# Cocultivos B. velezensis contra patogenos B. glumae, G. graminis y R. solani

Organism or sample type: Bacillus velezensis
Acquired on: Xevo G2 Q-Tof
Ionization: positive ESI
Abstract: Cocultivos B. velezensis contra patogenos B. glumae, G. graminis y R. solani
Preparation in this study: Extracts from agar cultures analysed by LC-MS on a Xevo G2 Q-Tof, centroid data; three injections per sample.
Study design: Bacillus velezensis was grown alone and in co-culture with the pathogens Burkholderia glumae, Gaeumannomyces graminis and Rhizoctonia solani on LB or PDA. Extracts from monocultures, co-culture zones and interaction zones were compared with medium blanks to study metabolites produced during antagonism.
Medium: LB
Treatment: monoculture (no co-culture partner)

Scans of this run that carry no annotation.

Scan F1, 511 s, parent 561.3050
-----
136.0646   6
335.1560   7
337.1531   5
337.1713   8
365.1795   15
367.1713   12
413.1919   15
413.2150   5
414.1953   13
428.2212   27
429.2201   9
441.2202   5
457.2491   6
561.3014   100
-----

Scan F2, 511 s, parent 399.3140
-----
98.9926   6
123.0895   8
136.9405   5
141.0876   5
142.9834   6
156.1018   4
166.0730   5
172.1200   9
184.0764   10
260.1060   5
265.2779   12
281.8448   5
392.0609   20
399.3182   100
-----

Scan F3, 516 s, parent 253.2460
-----
93.0639   6
98.0636   100
99.0659   32
102.1016   5
109.1067   5
135.1176   12
144.0504   4
152.1275   6
208.2056   5
214.0356   6
236.8771   7
-----

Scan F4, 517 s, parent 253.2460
-----
81.0761   6
86.0629   5
98.0580   100
98.0665   26
98.0835   5
99.0716   5
102.0984   11
105.0700   5
115.0517   6
116.1109   5
119.0832   5
124.0637   5
181.1706   6
213.0461   6
-----

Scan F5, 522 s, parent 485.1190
-----
72.0837   10
93.0729   4
131.0906   4
161.0809   5
199.9292   4
219.1704   10
227.9620   6
242.1222   5
271.0173   5
276.2560   4
287.3518   8
302.2570   4
316.8874   11
485.1239   100
-----

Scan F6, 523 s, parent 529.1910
-----
116.0551   56
172.1196   100
173.1228   12
174.1141   5
236.0502   4
471.1094   6
-----

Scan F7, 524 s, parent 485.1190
-----
81.0713   6
95.0872   11
104.0582   6
115.0606   6
119.0927   9
168.9861   32
176.0943   7
194.1133   6
219.1889   6
252.1752   6
298.2618   6
340.1262   6
361.1202   7
485.1231   100
-----

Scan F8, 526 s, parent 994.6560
-----
86.0990   36
199.1845   26
201.1272   27
227.1805   58
229.1238   19
310.2050   68
328.2082   79
342.2099   25
360.2138   15
395.2751   16
423.2874   39
441.2914   100
554.3771   30
685.4555   16
-----

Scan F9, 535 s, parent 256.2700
-----
69.0752   12
71.0911   12
72.0944   12
81.0756   6
83.0889   6
88.0793   100
100.0825   6
102.0949   40
103.0985   10
116.1124   12
117.1150   7
130.1273   12
214.2205   6
256.2685   32
-----

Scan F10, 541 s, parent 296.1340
-----
139.0589   15
141.0727   31
182.0653   16
197.0626   32
198.0643   15
225.0616   49
226.0630   16
249.0788   15
252.0710   100
253.0730   17
256.2659   15
266.0846   21
267.0956   29
296.1313   29
-----

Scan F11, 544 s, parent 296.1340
-----
105.0340   15
141.0741   26
151.0574   14
197.0635   29
198.0701   15
224.0777   20
225.0541   40
226.0550   32
238.0863   14
252.0716   100
253.0731   14
254.0769   15
267.0989   38
296.1348   39
-----

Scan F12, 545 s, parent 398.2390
-----
121.0317   11
149.0272   100
149.0606   4
150.0307   9
240.1066   15
252.0710   5
266.0866   10
267.0918   4
296.1340   4
-----

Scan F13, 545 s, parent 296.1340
-----
105.0367   22
115.0611   32
152.0641   24
169.0683   32
171.0455   36
199.0532   24
219.0924   24
224.0755   26
225.0513   26
226.0649   55
251.0997   25
252.0702   100
253.0741   27
267.0980   41
-----

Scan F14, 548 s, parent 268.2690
-----
69.0718   6
84.0827   6
85.1029   3
86.0993   73
87.0937   6
87.0995   3
87.1046   4
95.0834   4
140.1128   4
142.1313   3
143.0950   4
156.1452   3
230.0893   3
268.2669   100
-----

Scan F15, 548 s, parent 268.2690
-----
85.1027   5
86.0991   100
112.0793   4
142.1253   4
156.1401   8
268.2704   92
-----

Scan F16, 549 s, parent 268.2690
-----
84.0829   6
86.0999   87
87.1040   7
140.1100   4
156.1428   4
170.1508   4
268.2687   100
-----

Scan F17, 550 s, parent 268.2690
-----
86.0993   87
87.1033   4
142.1285   7
156.1404   7
268.2679   100
-----

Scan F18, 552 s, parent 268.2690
-----
84.0831   7
86.0988   56
87.1033   10
88.0751   6
112.0790   3
140.1151   3
142.1261   11
156.1423   2
268.2681   100
-----

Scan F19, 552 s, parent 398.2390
-----
121.0318   11
149.0266   100
150.0325   9
240.1062   8
266.0857   12
-----

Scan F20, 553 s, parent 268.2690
-----
80.0576   6
86.0979   100
87.1047   5
140.1142   12
268.2672   79
-----

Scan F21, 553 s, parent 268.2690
-----
70.0690   11
79.0552   4
84.0816   5
86.1002   100
102.0929   8
105.0745   5
139.9599   6
140.1070   7
140.9713   5
171.0820   4
171.9434   7
183.1269   5
194.1895   6
268.2678   82
-----

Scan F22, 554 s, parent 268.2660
-----
69.0773   10
72.0485   9
86.1000   100
88.0819   17
95.0875   10
142.1286   39
145.1052   19
156.1398   15
156.1514   12
157.1059   10
158.1031   9
164.0682   9
172.0975   9
186.0383   10
-----

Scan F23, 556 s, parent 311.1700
-----
77.0417   9
91.0556   6
105.0732   11
107.0508   7
118.0822   14
135.0477   58
136.0517   5
146.0749   12
161.0997   100
162.1019   11
-----

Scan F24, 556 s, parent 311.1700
-----
77.0417   5
91.0564   8
105.0722   9
107.0518   7
118.0804   11
133.1026   6
135.0475   75
136.0505   6
146.0763   16
161.1001   100
162.1047   10
-----

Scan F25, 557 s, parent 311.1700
-----
77.0412   7
91.0573   7
105.0728   10
107.0529   9
118.0807   14
133.1049   5
135.0475   69
136.0507   5
146.0758   18
161.0999   100
162.1032   11
-----

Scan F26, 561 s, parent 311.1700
-----
77.0426   4
91.0570   6
105.0728   9
107.0525   8
118.0802   12
133.1045   5
135.0474   64
146.0768   14
161.0999   100
162.1034   9
-----

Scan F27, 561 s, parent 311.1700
-----
77.0408   5
91.0570   6
105.0719   7
107.0515   5
118.0802   9
133.1047   4
135.0473   62
146.0761   17
161.0995   100
162.1034   9
-----

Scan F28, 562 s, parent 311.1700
-----
77.0417   5
91.0555   6
105.0727   10
107.0519   6
118.0804   12
133.1045   4
135.0472   64
136.0519   4
146.0768   17
161.0998   100
162.1027   9
-----

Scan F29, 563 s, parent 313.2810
-----
77.0410   20
95.0882   62
119.0833   21
135.0482   31
161.0953   23
162.1049   51
191.0071   36
205.0222   27
207.0364   49
248.9935   100
249.9939   33
250.9712   22
265.0228   37
281.0586   20
-----

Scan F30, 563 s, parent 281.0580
-----
67.0576   31
69.0717   56
77.0405   39
81.0721   32
83.0892   68
86.0620   22
91.0579   24
93.0714   100
95.0882   85
97.0681   31
97.1052   43
100.0809   24
107.0885   34
121.1092   21
-----

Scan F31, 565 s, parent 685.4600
-----
86.1007   58
185.1709   7
199.1847   100
200.1835   8
201.1262   27
213.1718   17
215.1060   10
227.1835   46
229.1224   21
267.2504   18
296.1976   8
328.1906   8
342.2119   12
442.2895   9
-----

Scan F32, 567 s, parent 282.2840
-----
69.0736   75
79.0576   71
81.0740   48
83.0884   100
86.0630   21
86.0990   19
93.0731   60
95.0918   62
97.0682   44
97.1042   53
107.0895   47
109.1037   24
114.0935   22
125.0966   23
-----

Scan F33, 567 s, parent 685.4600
-----
86.0982   47
100.0352   12
199.1844   100
201.1281   27
227.1766   39
229.1246   37
253.2304   26
267.2537   14
282.1769   12
296.2010   12
328.1928   12
395.2817   12
441.2726   24
455.3145   9
-----

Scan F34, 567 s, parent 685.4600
-----
86.0986   45
154.1612   13
185.1684   8
199.1848   100
201.1336   20
227.1801   41
229.1254   23
231.1238   8
266.9976   8
284.1878   10
326.2430   9
342.2116   18
401.9805   10
528.4040   8
-----

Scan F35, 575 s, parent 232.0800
-----
126.0360   6
150.0511   9
151.0581   37
152.0646   8
175.0573   5
176.0659   100
177.0706   41
178.0740   5
201.0600   4
202.0693   12
203.0782   57
204.0837   28
232.0803   12
-----

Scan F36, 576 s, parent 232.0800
-----
126.0373   4
150.0493   9
151.0580   38
152.0624   6
175.0588   6
176.0663   100
177.0709   43
178.0747   8
202.0690   12
203.0774   69
204.0835   25
232.0808   12
-----

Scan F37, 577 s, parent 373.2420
-----
73.0547   5
85.0467   4
91.0565   14
107.0954   5
123.0212   8
141.0037   9
196.0392   5
213.1319   7
229.1268   10
268.0774   5
294.1295   4
297.2220   6
373.2405   100
-----

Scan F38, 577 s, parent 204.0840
-----
127.0553   5
150.0509   19
151.0571   41
152.0642   17
175.0560   14
176.0651   100
177.0680   70
178.0786   13
201.0629   15
202.0694   38
204.0848   76
-----

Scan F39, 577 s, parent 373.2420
-----
57.0743   6
81.0686   4
88.0745   15
91.0576   12
92.0591   10
117.0731   4
120.0645   5
152.0688   5
229.1285   18
230.1179   12
273.2475   4
312.3177   5
323.0728   6
373.2432   100
-----

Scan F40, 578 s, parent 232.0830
-----
126.0383   5
150.0499   6
151.0581   35
152.0623   6
175.0577   6
176.0662   100
177.0710   42
178.0778   6
201.0616   4
202.0700   12
203.0778   66
204.0844   27
232.0814   14
-----

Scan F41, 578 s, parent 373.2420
-----
81.0737   3
88.0751   16
91.0571   41
95.0841   4
100.0689   5
106.0900   13
117.0724   4
162.0820   3
164.0239   3
229.1214   7
246.8498   4
300.1067   3
313.2357   4
373.2393   100
-----

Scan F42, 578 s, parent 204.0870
-----
128.0517   6
150.0500   13
151.0592   44
152.0647   16
153.0649   4
174.0532   4
175.0574   16
176.0659   100
177.0680   68
178.0792   19
201.0611   14
202.0679   31
204.0838   76
-----

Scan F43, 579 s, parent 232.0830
-----
150.0503   6
151.0572   42
152.0626   6
175.0587   5
176.0660   100
177.0714   41
201.0604   4
202.0688   12
203.0773   64
204.0832   25
232.0806   13
-----

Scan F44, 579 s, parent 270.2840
-----
88.0782   26
102.0935   14
105.0378   8
116.1091   18
151.0582   24
176.0657   99
177.0735   57
178.0797   10
202.0686   8
203.0781   100
204.0851   69
232.0798   100
233.0831   10
270.2843   39
-----

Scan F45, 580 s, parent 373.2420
-----
67.0520   5
88.0809   19
91.0578   20
93.0763   10
106.0884   12
119.0898   6
190.0839   4
216.0710   6
229.1295   7
230.1387   5
258.0345   5
261.0976   5
266.9996   5
373.2438   100
-----

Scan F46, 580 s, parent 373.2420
-----
65.0396   4
88.0781   25
91.0580   16
157.9876   4
169.9829   3
229.1176   14
230.1257   4
254.2164   3
272.8355   4
285.2020   3
300.0780   3
311.3117   5
336.2008   4
373.2458   100
-----

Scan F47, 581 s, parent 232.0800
-----
105.0389   5
126.0387   5
150.0521   9
151.0577   48
152.0659   6
154.0304   4
176.0668   100
177.0711   38
178.0795   6
202.0734   14
203.0773   65
204.0861   22
232.0792   11
-----

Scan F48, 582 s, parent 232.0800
-----
151.0571   41
152.0623   9
175.0566   7
176.0659   100
177.0709   35
178.0758   16
201.0673   5
202.0708   8
203.0770   59
204.0869   39
-----

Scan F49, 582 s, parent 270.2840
-----
74.0632   14
81.0725   13
88.0790   100
102.0939   55
103.0988   13
116.1090   13
151.0565   20
163.1440   11
176.0650   25
177.0735   33
203.0789   31
204.0908   15
232.0842   31
270.2841   85
-----

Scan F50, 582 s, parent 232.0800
-----
77.0396   8
150.0452   7
150.0556   9
151.0576   43
176.0680   92
177.0580   8
177.0736   55
178.0809   8
201.0647   11
202.0671   13
203.0775   100
204.0866   38
205.0751   10
232.0794   13
-----

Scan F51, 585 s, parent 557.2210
-----
57.0676   4
91.0585   5
96.0807   10
116.0559   60
172.1193   100
173.1213   10
309.1030   5
390.0812   7
441.1502   7
-----

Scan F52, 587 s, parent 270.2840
-----
71.0903   9
74.0607   21
81.0737   8
83.0521   8
83.0901   11
88.0792   100
89.0844   16
93.0691   9
102.0935   81
136.0901   8
148.0902   10
177.0722   7
203.0741   11
270.2843   96
-----

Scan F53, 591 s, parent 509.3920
-----
83.0259   14
86.1015   12
109.0424   19
154.0476   7
168.0645   28
176.0937   8
177.1060   8
236.1282   20
237.1324   9
244.2350   5
406.3581   13
449.3558   59
450.3582   18
509.3894   100
-----

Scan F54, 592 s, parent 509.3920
-----
83.0221   6
109.0399   8
167.0594   13
168.0653   41
176.0956   11
199.1798   6
201.1226   6
236.1348   35
259.0786   10
320.2876   8
413.2823   10
449.3570   64
450.3616   12
509.3883   100
-----

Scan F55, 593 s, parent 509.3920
-----
86.0997   29
92.0605   11
110.0338   7
154.0483   9
167.0578   11
168.0615   28
199.1764   17
201.1285   18
209.1741   9
236.1257   34
372.2502   9
449.3542   89
450.3727   11
509.3933   100
-----

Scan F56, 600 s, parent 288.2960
-----
70.0679   11
70.0772   8
71.0744   8
88.0789   100
102.0993   34
106.0899   71
118.0729   7
124.0879   8
138.9529   14
151.0551   14
204.0781   12
232.0773   8
235.1248   11
288.2989   21
-----

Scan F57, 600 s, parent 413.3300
-----
99.0647   7
116.0549   19
131.0943   6
172.1161   14
181.2153   7
188.0787   7
213.0280   7
235.1275   6
271.9962   7
280.1385   6
283.2704   5
336.3409   7
366.3761   6
413.3298   100
-----

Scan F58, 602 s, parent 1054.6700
-----
86.0995   30
217.1422   34
229.1223   44
240.2389   28
245.1372   40
346.1517   33
352.2512   95
370.2662   100
395.2774   35
459.2327   68
465.3428   54
483.3576   47
484.3597   26
703.4029   30
-----

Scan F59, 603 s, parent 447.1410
-----
250.9448   13
252.9582   11
291.9715   28
292.9827   70
293.9781   23
305.9897   31
319.9999   24
334.0223   17
348.0318   31
390.0838   100
391.0772   18
392.0783   11
406.1194   15
413.1588   17
-----

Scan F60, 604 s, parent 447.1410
-----
220.9849   31
252.9590   33
291.9717   45
292.9796   73
293.9852   62
305.9871   76
320.0009   20
334.0265   20
348.0311   28
364.1031   21
390.0840   100
391.0860   23
406.1190   34
413.1623   23
-----
